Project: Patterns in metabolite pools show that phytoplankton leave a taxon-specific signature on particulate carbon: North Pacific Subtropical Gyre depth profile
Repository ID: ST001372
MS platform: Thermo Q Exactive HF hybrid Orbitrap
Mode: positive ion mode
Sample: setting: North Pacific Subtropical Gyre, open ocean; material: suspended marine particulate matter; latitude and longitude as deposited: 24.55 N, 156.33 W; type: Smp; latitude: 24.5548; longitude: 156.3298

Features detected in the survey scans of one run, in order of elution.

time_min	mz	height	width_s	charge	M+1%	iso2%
0.78	198.965	2.8e5	6	-	-	-
0.78	176.033	2.7e5	3	-	-	-
0.78	184.900	2.5e5	3	-	-	-
0.78	280.838	2.5e5	3	-	-	-
0.78	215.897	2.5e5	6	-	-	-
0.78	312.783	2.5e5	2	-	-	-
0.78	316.777	2.5e5	2	-	-	-
0.78	156.113	2.4e5	5	-	-	-
0.78	300.817	2.4e5	2	-	-	-
0.78	198.011	2.3e5	6	-	-	-
0.78	294.782	2.3e5	2	-	-	-
0.78	275.853	2.3e5	6	-	-	-
0.78	177.058	2.3e5	3	-	-	-
0.78	200.962	2.2e5	7	-	-	-
0.78	352.741	2.2e5	6	-	-	-
0.78	304.811	2.0e5	2	-	-	-
0.78	233.872	1.8e5	5	-	-	-
0.78	362.770	1.8e5	2	-	-	-
0.78	268.872	1.8e5	3	-	-	-
0.78	374.736	1.8e5	2	-	-	-
0.78	219.134	1.8e5	1	-	-	-
0.78	273.856	1.7e5	6	-	-	-
0.78	248.953	1.7e5	3	-	-	-
0.78	231.875	1.7e5	6	-	-	-
0.78	185.041	1.6e5	4	-	-	-
0.78	370.741	1.6e5	1	-	-	-
0.78	180.062	1.6e5	7	-	-	-
0.78	430.697	1.5e5	1	-	-	-
0.78	428.760	1.3e5	2	-	-	-
0.78	150.059	1.3e5	2	-	-	-
0.78	418.731	1.3e5	1	-	-	-
0.78	228.924	1.2e5	2	-	-	-
0.78	227.923	1.1e5	2	-	-	-
0.78	92.071	1.0e5	3	-	-	-
0.78	285.882	9.3e4	1	-	-	-
0.79	187.058	6.5e5	2	-	-	-
0.79	152.141	5.6e5	2	-	-	-
0.79	183.034	3.2e5	6	-	-	-
0.79	292.785	2.9e5	2	-	-	-
0.79	372.738	2.4e5	3	-	-	-
0.79	350.744	1.7e5	6	-	-	-
0.79	290.848	1.3e5	1	-	-	-
0.79	277.850	1.3e5	1	-	-	-
0.79	214.943	1.2e5	6	-	-	-
0.79	308.763	1.1e5	1	-	-	-
0.79	176.066	1.8e5	1	-	-	-
0.80	247.129	4.6e5	2	-	-	-
0.80	129.052	4.4e5	7	-	-	-
0.80	156.984	3.4e5	5	-	-	-
0.80	142.007	2.0e5	5	-	-	-
0.80	233.150	1.4e5	1	-	-	-
0.80	105.066	1.2e5	3	-	-	-
0.80	185.031	9.1e4	5	-	-	-
0.80	111.541	8.9e4	4	-	-	-
0.80	399.145	5.7e5	1	-	-	-
0.80	298.097	4.9e5	1	-	-	-
0.80	200.076	4.1e5	1	-	-	-
0.80	300.036	2.8e5	2	-	-	-
0.80	116.082	2.1e5	7	-	-	-
0.80	154.098	1.7e5	5	-	-	-
0.80	208.653	1.7e5	2	-	-	-
0.80	260.197	1.5e5	2	-	-	-
0.80	350.915	1.3e5	1	-	-	-
0.80	139.086	1.2e5	2	-	-	-
0.80	110.522	1.0e5	5	-	-	-
0.80	167.549	9.1e4	5	-	-	-
0.81	243.059	7.1e5	2	-	-	-
0.81	244.093	6.3e5	2	-	-	-
0.81	184.980	6.1e5	2	-	-	-
0.81	244.014	5.4e5	2	-	-	-
0.81	191.034	5.3e5	2	-	-	-
0.81	127.087	4.7e5	6	-	-	-
0.81	141.047	4.7e5	2	-	-	-
0.81	122.072	4.5e5	2	-	-	-
0.81	198.008	4.4e5	2	-	-	-
0.81	224.982	4.1e5	2	-	-	-
0.81	234.539	3.8e5	2	-	-	-
0.81	145.109	3.5e5	2	-	-	-
0.81	146.093	3.3e5	3	-	-	-
0.81	304.922	3.2e5	2	-	-	-
0.81	239.034	3.0e5	2	-	-	-
0.81	228.082	2.8e5	2	-	-	-
0.81	254.042	2.8e5	2	-	-	-
0.81	246.011	2.6e5	2	-	-	-
0.81	166.086	2.5e5	2	-	-	-
0.81	165.051	2.4e5	2	-	-	-
0.81	180.070	2.4e5	1	-	-	-
0.81	138.103	2.1e5	7	-	-	-
0.81	306.919	2.1e5	2	-	-	-
0.81	127.073	2.1e5	2	-	-	-
0.81	432.030	2.0e5	1	-	-	-
0.81	128.082	2.0e5	6	-	-	-
0.81	248.961	2.0e5	2	-	-	-
0.81	126.066	1.9e5	2	-	-	-
0.81	123.055	1.9e5	3	-	-	-
0.81	136.001	1.8e5	13	-	-	-
0.81	260.946	1.8e5	1	-	-	-
0.81	316.013	1.8e5	1	-	-	-
0.81	270.975	1.7e5	2	-	-	-
0.81	262.943	1.6e5	1	-	-	-
0.81	220.957	1.5e5	1	-	-	-
0.81	282.928	1.4e5	2	-	-	-
0.81	347.121	1.3e5	1	-	-	-
0.81	438.028	1.2e5	2	-	-	-
0.81	156.077	1.1e5	5	-	-	-
0.81	143.040	1.1e5	4	-	-	-
0.81	167.999	9.8e4	1	-	-	-
0.81	392.035	6.6e5	2	-	-	-
0.81	228.035	5.7e5	2	-	-	-
0.81	200.041	4.6e5	2	-	-	-
0.81	208.530	4.4e5	2	-	-	-
0.81	209.045	3.8e5	2	-	-	-
0.81	169.977	3.2e5	4	-	-	-
0.81	454.979	2.7e5	2	-	-	-
0.81	421.031	2.7e5	2	-	-	-
0.81	216.518	2.4e5	2	-	-	-
0.81	230.042	2.3e5	2	-	-	-
0.81	242.939	2.3e5	2	-	-	-
0.81	206.037	2.2e5	2	-	-	-
0.81	416.053	2.2e5	2	-	-	-
0.81	187.009	2.1e5	1	-	-	-
0.81	217.535	2.1e5	2	-	-	-
0.81	266.075	2.0e5	1	-	-	-
0.81	239.989	1.8e5	1	-	-	-
0.81	205.020	1.7e5	1	-	-	-
0.81	177.051	1.6e5	1	-	-	-
0.81	416.045	1.2e5	1	-	-	-
0.82	136.062	3.2e5	2	-	-	-
0.82	172.108	1.5e5	6	-	-	-
0.82	97.040	1.5e5	3	-	-	-
0.82	170.093	1.3e5	5	-	-	-
0.82	449.993	1.2e5	1	-	-	-
0.82	161.092	8.7e4	4	-	-	-
0.82	100.087	3.5e5	8	-	-	-
0.82	109.076	2.9e5	6	-	-	-
0.82	171.993	2.3e5	4	-	-	-
0.82	183.124	8.9e4	3	-	-	-
0.83	115.051	2.6e5	7	-	-	-
0.83	266.850	1.1e5	3	-	-	-
0.83	159.560	1.1e5	4	-	-	-
0.83	173.916	1.1e5	4	-	-	-
0.83	245.959	9.2e4	3	-	-	-
0.83	180.895	8.7e4	5	-	-	-
0.83	186.897	8.3e4	4	-	-	-
0.83	218.920	8.3e4	4	-	-	-
0.83	174.871	7.6e4	5	-	-	-
0.83	224.876	1.3e5	4	-	-	-
0.83	193.974	9.8e4	3	-	-	-
0.83	267.013	9.5e4	3	-	-	-
0.83	194.928	8.4e4	4	-	-	-
0.83	154.014	8.1e4	2	-	-	-
0.83	176.868	7.6e4	5	-	-	-
0.83	430.697	6.8e4	3	-	-	-
0.84	99.056	7.1e5	6	-	-	-
0.84	140.082	5.4e5	6	-	-	-
0.84	142.098	4.3e5	6	-	-	-
0.84	114.067	4.0e5	6	-	-	-
0.84	96.045	3.2e5	2	-	-	-
0.84	251.940	2.9e5	8	-	-	-
0.84	112.087	1.8e5	6	-	-	-
0.84	213.983	1.7e5	4	-	-	-
0.84	137.082	1.6e5	5	-	-	-
0.84	139.098	1.6e5	7	-	-	-
0.84	196.108	1.6e5	4	-	-	-
0.84	158.092	1.4e5	5	-	-	-
0.84	133.983	1.4e5	4	-	-	-
0.84	194.041	1.4e5	3	-	-	-
0.84	167.129	1.4e5	4	-	-	-
0.84	268.104	1.2e5	2	-	-	-
0.84	193.089	1.2e5	1	-	-	-
0.84	245.936	1.2e5	5	-	-	-
0.84	150.103	1.0e5	4	-	-	-
0.84	261.145	9.8e4	2	-	-	-
0.84	291.831	8.3e4	4	-	-	-
0.84	290.867	7.8e4	3	-	-	-
0.84	170.041	7.1e4	2	-	-	-
0.84	264.047	6.5e4	2	-	-	-
0.84	364.118	6.0e4	3	-	-	-
0.84	142.939	5.2e5	5	-	-	-
0.84	180.575	2.2e5	6	-	-	-
0.84	135.003	1.2e5	2	-	-	-
0.84	228.924	1.2e5	14	-	-	-
0.84	267.918	1.1e5	3	-	-	-
0.84	271.919	1.0e5	3	-	-	-
0.84	316.978	9.8e4	3	-	-	-
0.84	127.050	9.4e4	8	-	-	-
0.84	336.860	9.3e4	4	-	-	-
0.84	200.877	9.1e4	3	-	-	-
0.84	219.892	8.9e4	3	-	-	-
0.84	169.145	8.8e4	3	-	-	-
0.84	95.061	8.7e4	4	-	-	-
0.84	236.824	8.1e4	3	-	-	-
0.84	354.738	7.2e4	4	-	-	-
0.84	287.897	7.1e4	2	-	-	-
0.84	155.994	7.0e4	2	-	-	-
0.84	109.023	6.3e4	3	-	-	-
0.84	157.046	6.2e4	2	-	-	-
0.84	155.093	6.2e4	2	-	-	-
0.84	346.889	5.9e4	3	-	-	-
0.84	119.988	5.6e4	5	-	-	-
